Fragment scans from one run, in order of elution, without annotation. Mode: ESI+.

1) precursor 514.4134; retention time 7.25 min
514.4164(130)|402.2828(165)|399.3274(161)|398.3253(415)|343.2610(276)|342.2606(1000)|342.0219(53)|341.3034(65)|340.3246(57)|313.2180(59)|301.1366(56)|297.1703(52)|290.1591(80)|286.1966(163)|249.1296(59)|230.1351(86)|221.2186(57)|220.2199(55)|178.9012(51)|167.0689(58)|144.8629(59)|107.0730(51)

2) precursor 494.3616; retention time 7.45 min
491.3135(226)|476.3528(269)|476.3446(216)|430.2975(233)|381.2760(213)|375.2609(206)|340.3543(256)|328.9446(199)|328.6921(226)|323.3459(492)|322.3432(1000)|320.2017(226)|314.2434(249)|299.6752(209)|281.9253(203)|280.0216(223)|278.1842(233)|272.1335(213)|251.7137(203)|225.0705(216)|188.0057(223)|98.0936(209)

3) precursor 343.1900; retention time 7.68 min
341.3956(608)|340.9379(150)|340.3899(1000)|339.0602(223)|331.1306(135)|314.2117(159)|313.1948(165)|303.2216(196)|297.2082(135)|282.1190(150)|262.2603(131)|227.1297(156)|224.2851(162)|211.0874(135)|152.9881(141)|149.0095(174)|138.8959(131)|129.0678(135)|115.0060(214)|114.9527(135)|98.0109(125)|97.9932(165)

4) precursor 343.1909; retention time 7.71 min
341.3933(1000)|340.3882(963)|317.1481(292)|298.1620(222)|295.1988(250)|291.1530(231)|263.0758(222)|233.1306(227)|215.0356(273)|213.0888(269)|211.0527(227)|207.0928(287)|205.7669(264)|202.9549(306)|185.0909(301)|161.9595(245)|141.0205(287)|137.1319(255)|100.9924(264)|99.0096(319)|95.0856(287)|45.0170(269)

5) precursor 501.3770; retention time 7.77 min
501.3761(1000)|452.1244(212)|444.3018(312)|392.2080(246)|391.2003(212)|362.1429(208)|357.2242(223)|341.7132(219)|335.2107(327)|313.1936(215)|293.9052(215)|254.1335(400)|249.1297(227)|240.0413(204)|236.1202(381)|211.0945(215)|210.2128(258)|197.0820(258)|159.0117(227)|119.0919(242)|109.1035(231)|61.0237(250)

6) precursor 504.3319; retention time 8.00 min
504.3277(1000)|444.3071(304)|395.1622(147)|393.2208(145)|392.2029(402)|378.1250(143)|366.9808(182)|331.2117(178)|309.9076(152)|295.1919(138)|263.1144(143)|257.0661(213)|254.1365(224)|250.9758(140)|236.1229(341)|223.1397(150)|197.0781(182)|181.1186(180)|135.0783(135)|135.0438(138)|98.9799(140)|96.9153(154)

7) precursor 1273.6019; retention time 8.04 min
1273.6089(64)|932.9941(41)|909.7938(41)|760.6036(41)|747.5541(67)|660.3036(45)|641.4271(67)|640.3071(50)|639.3174(50)|638.3701(56)|638.3105(378)|637.9741(45)|637.4059(46)|637.3049(1000)|636.3993(59)|635.3740(104)|610.2995(48)|605.3323(41)|581.2457(66)|518.8088(45)|489.2653(52)|457.1154(49)

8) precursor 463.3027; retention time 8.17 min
463.3026(723)|463.2973(470)|460.3787(380)|421.1746(325)|405.3099(428)|351.1692(1000)|337.1766(410)|319.2058(361)|306.2073(398)|264.8336(337)|239.0508(319)|232.1326(398)|223.0595(367)|208.0584(385)|204.1268(343)|191.1064(374)|180.9608(355)|160.0365(385)|155.0119(325)|149.0240(325)|136.9293(349)|109.1097(343)

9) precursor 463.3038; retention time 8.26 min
463.3014(1000)|461.3099(183)|420.2325(177)|383.3177(173)|352.2048(199)|352.1662(167)|351.1729(729)|333.1642(227)|313.2083(218)|307.2002(167)|254.2413(189)|250.1438(268)|243.0427(186)|237.9720(180)|230.9857(256)|228.9783(205)|225.0722(170)|195.0907(183)|185.9959(167)|167.0819(183)|151.0436(189)|149.0945(300)

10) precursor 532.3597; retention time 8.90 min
532.3627(1000)|520.5186(478)|515.3156(286)|459.2610(301)|442.2860(315)|392.7552(315)|382.2664(291)|339.2083(315)|313.1404(286)|291.1425(359)|285.0559(286)|276.1242(291)|264.2570(359)|252.1206(296)|230.1307(359)|219.0172(276)|204.0836(611)|175.0935(301)|168.0642(291)|166.0842(305)|139.0558(286)|77.0938(345)

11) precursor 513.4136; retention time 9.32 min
513.4098(1000)|511.3905(53)|498.8764(49)|493.7321(47)|427.2126(46)|417.2449(45)|410.8828(42)|402.8112(42)|351.2273(47)|340.8459(44)|316.6737(43)|313.1766(39)|311.3064(39)|308.8127(51)|297.2218(61)|272.1367(45)|271.1284(68)|253.1388(49)|244.2689(50)|226.2552(45)|181.0491(43)|144.0813(46)

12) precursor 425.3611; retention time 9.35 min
425.3564(1000)|417.7162(65)|415.6740(75)|382.8230(64)|352.1821(78)|343.2995(65)|286.1923(85)|279.8285(68)|269.1395(59)|264.2739(68)|261.8835(58)|261.3205(58)|257.0265(73)|252.0166(85)|228.9918(60)|221.9084(65)|212.9321(74)|195.0017(59)|181.0330(62)|141.9597(58)|105.0719(80)|96.0811(60)

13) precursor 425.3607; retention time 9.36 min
425.3569(1000)|423.2949(42)|402.9342(33)|398.7253(35)|358.4349(35)|353.7060(33)|348.9937(41)|297.1870(33)|295.1880(34)|190.0040(37)|184.0755(34)|173.0806(40)|167.1483(33)|164.9877(33)|164.1381(45)|161.9744(33)|148.1244(38)|135.1175(32)|123.1141(33)|122.1121(40)|112.1488(36)|46.0527(35)

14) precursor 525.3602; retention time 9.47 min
525.3605(521)|523.5976(573)|522.3608(474)|522.2758(351)|455.4755(386)|419.2542(345)|402.8391(357)|320.1979(339)|314.1750(544)|313.1794(702)|288.1809(327)|287.1409(357)|286.1559(357)|285.2980(374)|285.1544(1000)|279.1468(374)|264.2589(404)|191.1273(345)|173.8720(333)|163.1055(316)|163.0039(316)|161.0571(351)

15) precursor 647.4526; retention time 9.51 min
647.4524(1000)|645.5627(214)|645.4926(222)|630.6450(325)|630.6113(376)|566.5009(235)|563.4705(218)|550.7954(256)|547.3699(214)|535.3352(222)|518.3019(261)|359.0270(222)|350.1994(273)|324.1357(244)|299.1864(231)|282.2763(222)|265.2677(218)|264.2640(893)|253.2116(218)|252.2642(214)|175.0990(218)|135.1201(342)

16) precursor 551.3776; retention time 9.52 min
551.3715(464)|541.6567(448)|468.0321(456)|463.5422(480)|457.0264(432)|419.4050(512)|383.1813(440)|374.1789(472)|314.1810(448)|313.1784(784)|311.1609(1000)|293.9529(472)|288.2958(472)|286.1655(408)|270.9700(448)|270.2749(648)|261.1888(416)|254.7457(392)|240.2416(456)|170.9889(400)|156.2003(432)|125.1017(392)

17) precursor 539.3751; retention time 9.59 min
539.3672(333)|537.5731(245)|517.3187(143)|457.3572(146)|426.4352(137)|316.1849(137)|314.1840(202)|313.1754(1000)|300.1675(204)|299.2030(146)|299.1604(557)|271.8574(137)|270.3314(146)|268.2646(206)|267.2668(210)|264.2616(146)|263.1906(168)|249.1808(218)|239.2343(322)|197.1011(141)|197.0788(137)|163.0494(146)

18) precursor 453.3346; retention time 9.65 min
451.3565(93)|451.2917(94)|370.7665(79)|322.1193(82)|317.0491(80)|294.1916(78)|291.9172(72)|257.0779(90)|240.1923(89)|237.0462(86)|219.0302(72)|189.0079(78)|188.0380(312)|187.0344(1000)|180.1244(89)|178.1094(78)|145.9903(90)|141.9929(83)|126.9840(70)|121.0269(79)|90.0501(92)|68.9421(86)

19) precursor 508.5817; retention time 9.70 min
508.5768(1000)|506.5581(321)|506.3517(177)|505.3474(163)|489.1724(71)|441.3118(79)|437.2474(64)|428.2198(79)|397.2277(107)|393.2268(66)|377.1968(79)|376.2047(89)|305.3200(84)|281.1011(64)|267.2672(75)|262.2534(70)|262.0634(80)|180.9605(73)|172.1218(73)|156.0783(65)|153.1601(66)|114.9738(66)

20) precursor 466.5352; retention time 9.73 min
466.5294(1000)|450.2603(55)|430.2675(61)|391.0931(63)|382.0289(59)|381.2542(79)|374.2627(64)|348.8042(58)|338.1298(70)|329.8534(64)|329.1723(80)|309.9980(56)|264.2605(61)|264.1215(74)|240.2595(65)|225.0746(59)|223.0828(89)|215.0701(73)|204.1889(58)|196.9391(60)|181.0889(59)|135.1175(58)

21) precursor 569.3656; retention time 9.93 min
569.3586(584)|567.6190(277)|567.2885(313)|566.6208(1000)|566.5651(223)|565.6092(271)|535.6078(271)|534.5919(265)|531.6520(301)|529.1053(337)|457.3054(349)|337.1097(319)|330.1420(271)|326.1752(217)|264.2569(301)|234.9524(301)|228.1040(223)|223.1271(295)|217.1867(349)|201.7970(217)|177.1095(289)|152.0444(223)

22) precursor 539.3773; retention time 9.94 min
539.3748(253)|537.4150(111)|506.5647(88)|500.5598(101)|348.1240(92)|319.8162(92)|316.2137(228)|315.2120(167)|314.1864(174)|313.1765(295)|300.1616(178)|299.1590(213)|298.2074(174)|297.2035(1000)|267.2579(158)|264.2310(107)|252.1642(109)|247.2240(213)|140.1216(88)|129.0180(96)|109.0636(93)|106.9966(96)

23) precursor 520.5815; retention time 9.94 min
520.5782(1000)|518.5671(67)|517.8202(52)|517.5079(38)|517.3767(38)|514.4764(39)|498.8392(50)|474.1864(42)|463.2322(38)|407.2850(46)|398.8676(41)|394.8302(43)|371.3896(42)|359.2066(45)|356.1335(40)|354.3192(40)|350.1237(45)|282.0110(42)|252.1642(38)|105.0023(42)|101.0640(41)|95.0834(40)

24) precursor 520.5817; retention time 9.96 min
520.5789(1000)|518.2801(54)|491.5500(55)|483.3735(56)|481.3598(53)|469.5681(56)|468.0651(67)|462.2570(57)|437.0223(68)|436.0083(54)|426.3033(58)|407.2381(61)|391.7539(52)|377.4126(58)|372.8900(69)|368.9828(59)|360.3801(72)|341.6753(56)|334.1621(64)|296.3335(52)|209.0804(53)|187.0246(56)

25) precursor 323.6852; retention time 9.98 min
299.1241(306)|297.1255(645)|290.0102(709)|284.1802(419)|282.3124(629)|263.0174(532)|250.9346(774)|241.0651(661)|232.9755(742)|208.9399(1000)|206.9309(855)|198.9344(629)|196.9533(709)|178.9622(468)|178.9223(823)|169.0489(548)|160.9561(677)|157.0240(952)|150.9139(709)|135.8654(871)|131.1273(919)|67.8959(742)

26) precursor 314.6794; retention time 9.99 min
312.3503(1000)|312.3230(406)|300.1294(316)|298.9763(419)|235.9234(355)|227.0335(316)|206.9295(323)|205.0312(303)|198.9316(277)|196.9371(323)|192.9407(348)|191.0199(426)|179.9240(297)|178.9436(348)|168.9506(271)|162.0966(381)|156.0411(329)|151.0825(303)|136.9408(355)|130.9589(310)|127.1071(316)|75.0764(335)

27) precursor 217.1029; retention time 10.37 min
215.1462(385)|204.8319(586)|202.1456(356)|200.1270(452)|188.1064(529)|187.1801(519)|186.1339(558)|173.1122(586)|172.1088(1000)|169.0748(471)|159.0842(87)|158.0874(644)|158.0649(471)|147.1048(558)|146.0982(500)|145.0783(433)|137.0572(625)|118.9702(433)

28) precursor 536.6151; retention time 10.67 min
536.6097(1000)|534.5893(427)|522.1659(47)|510.1555(40)|491.1052(44)|475.3703(40)|430.8908(49)|392.8376(40)|359.8974(51)|348.0061(41)|345.9626(37)|341.0216(46)|301.0551(40)|299.0580(40)|288.9778(48)|264.2643(40)|259.9907(37)|239.2372(39)|223.0532(37)|209.1122(43)|175.2276(40)|114.0799(40)

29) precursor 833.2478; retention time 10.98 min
830.5848(163)|504.1091(264)|489.0433(248)|430.0739(248)|429.0862(258)|415.0275(172)|361.2684(250)|360.0347(153)|358.0535(182)|357.0619(390)|356.0648(419)|355.0650(1000)|341.0203(264)|299.0554(413)|295.1001(252)|283.0461(200)|282.0482(196)|281.0453(475)|239.0882(347)|222.0853(172)|221.0804(520)|184.0684(448)

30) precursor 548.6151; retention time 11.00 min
548.6111(1000)|546.5907(82)|546.4731(24)|546.3956(53)|545.4965(29)|515.4837(22)|509.9174(22)|504.1134(21)|491.5196(21)|482.0412(25)|423.7042(21)|417.0044(22)|367.2241(22)|337.7642(25)|314.1722(22)|313.1779(36)|302.3488(23)|294.3087(24)|253.1541(20)|186.1121(27)|153.0148(27)|116.0511(28)

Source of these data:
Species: Homo sapiens
Instrument: maXis
Clinical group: cystic fibrosis
Method: LC-MS/MS positive mode, maXis qTOF
Material: sputum
Extract: ethyl acetate then methanol
Dataset: Longitudinal CF Sputum Through Exacerbation UPLC-MS/MS
